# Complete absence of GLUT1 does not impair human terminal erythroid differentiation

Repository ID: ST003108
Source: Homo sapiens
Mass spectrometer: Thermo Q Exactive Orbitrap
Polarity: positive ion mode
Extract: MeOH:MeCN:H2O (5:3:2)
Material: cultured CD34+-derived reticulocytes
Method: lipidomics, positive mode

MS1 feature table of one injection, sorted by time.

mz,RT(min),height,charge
473.265,3.11,4.0e4,-
241.122,3.11,3.9e4,-
339.289,3.11,3.3e4,-
143.055,3.11,3.2e4,-
864.643,3.13,1.0e5,-
613.554,3.13,5.0e4,-
792.522,3.13,3.8e4,-
263.170,3.15,1.9e5,-
834.654,3.15,1.1e5,-
181.014,3.15,1.1e5,-
141.983,3.15,9.1e4,-
217.105,3.15,7.9e4,-
260.154,3.15,5.5e4,-
218.070,3.15,5.4e4,-
146.165,3.15,4.8e4,-
186.079,3.15,4.7e4,-
438.379,3.15,4.5e4,-
246.137,3.15,3.5e4,-
326.378,3.15,3.4e4,-
145.134,3.15,3.3e4,-
161.066,3.15,3.1e4,-
846.631,3.18,1.1e5,-
261.131,3.18,5.7e4,-
261.180,3.18,4.0e4,-
155.995,3.18,3.5e4,-
802.569,3.20,1.6e5,1
260.117,3.20,1.6e5,-
850.667,3.20,1.3e5,-
804.586,3.20,1.1e5,-
177.043,3.20,4.2e4,-
177.080,3.20,3.0e4,-
247.114,3.22,4.3e4,-
218.106,3.22,4.2e4,-
201.976,3.22,3.2e4,-
175.985,3.22,2.6e4,-
279.148,3.24,7.4e4,-
244.060,3.24,4.5e4,-
219.127,3.24,3.5e4,-
182.022,3.24,3.1e4,-
202.974,3.24,2.3e4,-
198.080,3.24,2.1e4,-
263.091,3.26,5.3e4,-
780.549,3.26,4.5e4,-
261.088,3.26,3.7e4,-
466.145,3.26,3.3e4,-
260.081,3.26,2.1e4,-
203.034,3.29,5.4e4,-
221.222,3.29,3.9e4,-
790.537,3.29,2.8e4,-
264.273,3.29,2.7e4,-
158.049,3.29,2.7e4,-
236.012,3.29,2.2e4,-
235.122,3.29,2.0e4,-
132.143,3.31,2.1e4,-
216.981,3.33,3.4e4,-
500.129,3.33,2.8e4,-
601.487,3.35,6.3e4,1
222.065,3.35,2.9e4,-
158.118,3.35,2.1e4,-
906.259,3.37,1.4e5,-
484.155,3.37,5.7e4,-
197.022,3.37,3.9e4,-
176.983,3.37,3.5e4,-
471.214,3.39,3.9e4,-
261.148,3.39,2.2e4,-
225.185,3.39,2.2e4,-
980.278,3.42,1.0e5,1
397.141,3.42,9.3e4,-
224.026,3.42,2.4e4,-
457.137,3.44,3.3e4,-
1118.242,3.44,2.2e4,-
531.272,3.46,2.8e4,-
738.591,3.46,2.2e4,-
478.139,3.46,2.1e4,-
329.159,3.46,1.9e4,-
423.178,3.46,1.8e4,-
423.214,3.48,8.8e4,-
283.175,3.48,2.1e4,-
363.156,3.50,4.2e4,-
180.045,3.50,3.1e4,-
204.995,3.50,2.7e4,-
153.102,3.50,1.9e4,-
382.171,3.53,5.7e4,-
728.684,3.53,3.1e4,-
237.221,3.53,1.9e4,-
489.225,3.55,1.3e5,1
660.614,3.55,7.8e4,1
453.225,3.55,3.5e4,-
675.544,3.55,3.5e4,-
441.189,3.55,3.3e4,-
236.072,3.55,3.0e4,-
435.142,3.55,2.5e4,-
240.109,3.55,2.4e4,-
301.165,3.55,2.2e4,-
213.185,3.55,2.1e4,-
570.456,3.55,1.9e4,-
415.152,3.57,1.3e5,1
483.272,3.57,9.4e4,-
457.198,3.59,6.1e4,-
727.681,3.59,5.6e4,-
674.629,3.59,5.6e4,-
699.649,3.59,2.4e4,-
135.117,3.63,1.9e4,-
559.493,3.66,5.4e4,-
399.249,3.66,2.8e4,-
675.632,3.66,2.7e4,-
767.540,3.66,2.5e4,-
424.218,3.66,2.5e4,-
211.144,3.66,2.4e4,-
327.272,3.66,2.1e4,-
769.673,3.68,6.9e4,1
741.525,3.68,2.5e4,-
470.090,3.68,2.4e4,-
398.145,3.68,2.4e4,-
151.097,3.68,2.1e4,-
366.373,3.70,5.0e4,-
265.216,3.70,2.3e4,-
149.132,3.72,2.2e4,-
366.975,3.74,2.6e4,-
283.190,3.74,2.2e4,-
255.159,3.77,4.6e4,-
235.169,3.77,4.2e4,-
199.169,3.77,4.1e4,-
136.940,3.77,3.3e4,-
215.164,3.77,2.8e4,-
195.186,3.77,2.6e4,-
546.955,3.77,2.4e4,-
769.593,3.77,2.1e4,-
185.117,3.79,5.4e4,-
473.289,3.79,3.6e4,-
257.168,3.79,3.3e4,-
746.604,3.79,3.3e4,-
205.122,3.79,2.9e4,-
237.041,3.79,2.4e4,-
492.405,3.81,1.0e5,1
438.275,3.81,7.0e4,-
300.946,3.81,6.2e4,-
197.117,3.81,5.3e4,-
433.331,3.81,4.4e4,-
430.243,3.81,3.0e4,-
243.159,3.81,2.9e4,-
194.154,3.81,2.5e4,-
254.139,3.81,2.5e4,-
161.132,3.81,2.4e4,-
665.460,3.81,2.3e4,-
312.326,3.81,2.1e4,-
181.122,3.83,6.2e4,-
195.138,3.83,6.1e4,-
135.084,3.83,5.7e4,-
295.227,3.83,3.6e4,-
464.952,3.83,3.2e4,-
499.246,3.83,3.2e4,-
231.159,3.83,2.8e4,-
140.107,3.83,2.4e4,-
431.243,3.85,1.5e5,1
223.133,3.85,4.5e4,-
325.201,3.85,4.4e4,-
139.112,3.85,4.4e4,-
413.232,3.85,4.0e4,-
260.149,3.85,2.7e4,-
309.169,3.85,2.7e4,-
216.123,3.85,2.6e4,-
183.138,3.85,2.6e4,-
147.117,3.85,2.4e4,-
182.118,3.85,2.3e4,-
394.346,3.85,2.1e4,-
150.027,3.88,7.8e4,-
241.143,3.88,4.4e4,-
220.170,3.88,4.2e4,-
420.319,3.88,4.2e4,-
661.357,3.88,3.4e4,-
169.122,3.88,3.3e4,-
226.180,3.88,3.3e4,-
281.247,3.88,3.3e4,-
225.112,3.88,3.2e4,-
570.456,3.88,2.7e4,-
241.107,3.88,2.3e4,-
679.366,3.88,2.3e4,-
172.097,3.88,2.3e4,-
311.222,3.88,2.3e4,-
399.227,3.88,2.2e4,-
192.110,3.90,9.6e4,-
153.091,3.90,7.1e4,-
139.075,3.90,6.7e4,-
193.122,3.90,5.9e4,-
318.191,3.90,5.3e4,-
195.102,3.90,4.3e4,-
281.175,3.90,3.7e4,-
239.164,3.90,3.3e4,-
242.139,3.90,3.2e4,-
221.154,3.90,3.0e4,-
163.148,3.90,2.8e4,-
234.133,3.90,2.5e4,-
502.373,3.90,2.4e4,-
135.117,3.90,2.3e4,-
283.117,3.90,2.2e4,-
321.206,3.90,2.2e4,-
546.400,3.90,2.0e4,-
257.267,3.92,2.0e5,-
268.998,3.92,1.5e5,-
284.972,3.92,1.3e5,-
267.159,3.92,6.6e4,-
186.996,3.92,4.5e4,-
448.978,3.92,4.2e4,-
136.084,3.92,4.1e4,-
415.211,3.92,4.0e4,-
467.243,3.92,3.1e4,-
315.180,3.92,3.1e4,-
339.180,3.92,3.0e4,-
218.943,3.92,2.9e4,-
404.228,3.92,2.9e4,-
219.174,3.92,2.9e4,-
277.180,3.92,2.9e4,-
433.005,3.92,2.7e4,-
302.196,3.92,2.7e4,-
440.359,3.92,2.4e4,-
235.206,3.92,2.3e4,-
320.170,3.92,2.3e4,-
193.159,3.92,2.1e4,-
574.316,3.94,8.4e4,-
357.279,3.94,5.7e4,-
202.969,3.94,4.9e4,-
198.185,3.94,4.3e4,-
219.138,3.94,3.4e4,-
288.253,3.94,3.1e4,-
394.243,3.94,2.7e4,-
173.117,3.94,2.5e4,-
327.180,3.94,2.5e4,-
173.096,3.96,8.2e4,-
450.248,3.96,3.8e4,-
530.981,3.96,3.2e4,-
498.249,3.96,2.7e4,-
414.185,3.96,2.7e4,-
257.211,3.96,2.7e4,-
762.457,3.96,2.4e4,-
265.216,3.96,2.1e4,-
163.112,3.98,3.2e4,-
383.221,3.98,2.6e4,-
156.158,4.01,7.0e4,-
412.188,4.03,7.9e4,1
430.259,4.03,6.4e4,-
720.410,4.03,4.5e4,1
448.269,4.05,1.8e5,-
461.289,4.05,1.4e5,-
660.353,4.05,9.1e4,-
253.143,4.05,3.9e4,-
252.159,4.05,2.3e4,-
425.362,4.05,2.2e4,-
151.097,4.05,2.2e4,-
259.154,4.05,2.0e4,-
239.225,4.07,7.7e4,-
205.004,4.07,5.1e4,-
526.281,4.07,4.1e4,-
341.196,4.07,3.8e4,-
410.326,4.07,3.2e4,-
226.144,4.07,2.5e4,-
183.113,4.07,2.2e4,-
406.207,4.07,2.0e4,-
378.217,4.09,1.0e5,-
341.175,4.09,9.3e4,-
131.162,4.09,6.1e4,-
165.091,4.09,4.5e4,-
269.175,4.09,4.2e4,-
248.035,4.09,4.1e4,-
285.170,4.09,3.9e4,-
363.253,4.09,3.8e4,-
493.258,4.09,3.6e4,-
449.273,4.11,5.5e4,-
211.133,4.16,6.6e4,-
223.097,4.16,3.9e4,-
227.083,4.16,3.3e4,-
211.096,4.16,2.7e4,-
179.107,4.18,6.7e4,-
299.149,4.18,3.2e4,-
313.164,4.18,2.8e4,-
233.154,4.18,2.8e4,-
244.154,4.18,2.6e4,-
394.249,4.18,2.3e4,-
601.487,4.20,2.7e4,-
327.180,4.20,2.6e4,-
287.149,4.20,2.5e4,-
396.175,4.20,2.3e4,-
192.074,4.22,4.8e4,-
201.112,4.22,4.1e4,-
307.190,4.22,2.9e4,-
243.123,4.22,2.8e4,-
453.224,4.22,2.5e4,-
283.175,4.22,2.4e4,-
419.226,4.24,7.5e4,-
171.101,4.24,6.9e4,-
490.316,4.24,5.2e4,-
141.091,4.24,5.1e4,-
230.248,4.24,4.1e4,-
199.096,4.24,4.1e4,-
151.112,4.24,3.8e4,-
575.320,4.24,3.6e4,-
276.144,4.24,3.4e4,-
298.347,4.24,3.4e4,-
271.154,4.24,3.3e4,-
468.265,4.24,3.3e4,-
179.143,4.24,3.1e4,-
295.154,4.24,3.0e4,-
283.190,4.24,2.9e4,-
468.390,4.24,2.8e4,-
531.272,4.24,2.6e4,-
229.107,4.24,2.5e4,-
762.457,4.24,2.4e4,-
378.199,4.27,8.8e4,-
299.164,4.27,8.3e4,-
334.186,4.27,8.3e4,-
642.342,4.27,8.0e4,-
274.274,4.27,5.9e4,-
505.198,4.27,4.3e4,-
213.112,4.27,4.3e4,-
462.293,4.27,3.9e4,-
225.148,4.27,3.8e4,-
155.070,4.27,2.9e4,-
285.206,4.27,2.8e4,-
272.149,4.27,2.7e4,-
245.138,4.27,2.4e4,-
239.200,4.27,2.4e4,-
241.222,4.27,2.4e4,-
398.144,4.27,2.3e4,-
308.186,4.27,2.3e4,-
383.221,4.27,2.2e4,-
176.983,4.27,2.2e4,-
227.128,4.29,6.7e4,-
229.143,4.29,5.6e4,-
284.186,4.29,4.8e4,-
181.170,4.29,4.2e4,-
142.142,4.29,3.7e4,-
439.188,4.29,3.1e4,-
271.190,4.29,3.1e4,-
261.148,4.29,3.1e4,-
237.041,4.29,2.9e4,-
235.133,4.29,2.9e4,-
459.285,4.29,2.8e4,-
189.091,4.29,2.7e4,-
175.985,4.29,2.7e4,-
355.285,4.29,2.6e4,-
236.164,4.29,2.5e4,-
316.212,4.29,2.5e4,-
159.042,4.29,2.3e4,-
376.187,4.29,2.3e4,-
184.170,4.31,8.8e4,-
486.276,4.31,7.9e4,-
401.232,4.31,3.2e4,-
230.139,4.31,3.2e4,-
471.214,4.31,3.1e4,-
554.175,4.31,3.0e4,-
281.138,4.31,2.9e4,-
416.155,4.31,2.9e4,-
153.055,4.31,2.8e4,-
332.207,4.31,2.6e4,-
225.185,4.31,2.4e4,-
437.138,4.33,2.2e4,-
311.185,4.35,3.7e4,-
254.175,4.35,2.9e4,-
546.399,4.35,2.3e4,-
440.359,4.35,2.3e4,-
183.102,4.38,9.6e4,-
538.317,4.38,3.9e4,-
187.096,4.38,3.3e4,-
172.097,4.38,2.8e4,-
358.220,4.38,2.7e4,-
151.097,4.38,2.5e4,-
433.005,4.38,2.5e4,-
313.143,4.40,1.1e5,1
527.319,4.40,1.0e5,-
392.228,4.40,3.6e4,-
218.010,4.40,3.5e4,-
387.180,4.40,3.1e4,-
151.075,4.40,3.1e4,-
315.180,4.40,3.1e4,-
316.175,4.40,2.8e4,-
570.456,4.40,2.5e4,-
505.083,4.40,2.5e4,-
282.170,4.40,2.4e4,-
285.206,4.40,2.2e4,-
186.995,4.42,3.8e4,-
311.294,4.42,3.3e4,-
323.185,4.42,3.1e4,-
177.091,4.42,3.1e4,-
198.112,4.42,2.7e4,-
163.148,4.42,2.6e4,-
178.123,4.42,2.6e4,-
502.373,4.42,2.5e4,-
368.425,4.42,2.1e4,-
177.127,4.44,4.4e4,-
379.130,4.44,3.6e4,-
332.170,4.44,3.6e4,-
207.138,4.44,3.3e4,-
250.144,4.44,2.7e4,-
309.169,4.44,2.7e4,-
265.216,4.44,2.5e4,-
327.008,4.44,2.4e4,-
140.107,4.44,2.4e4,-
512.415,4.44,2.2e4,-
362.217,4.46,3.7e4,-
255.123,4.46,3.1e4,-
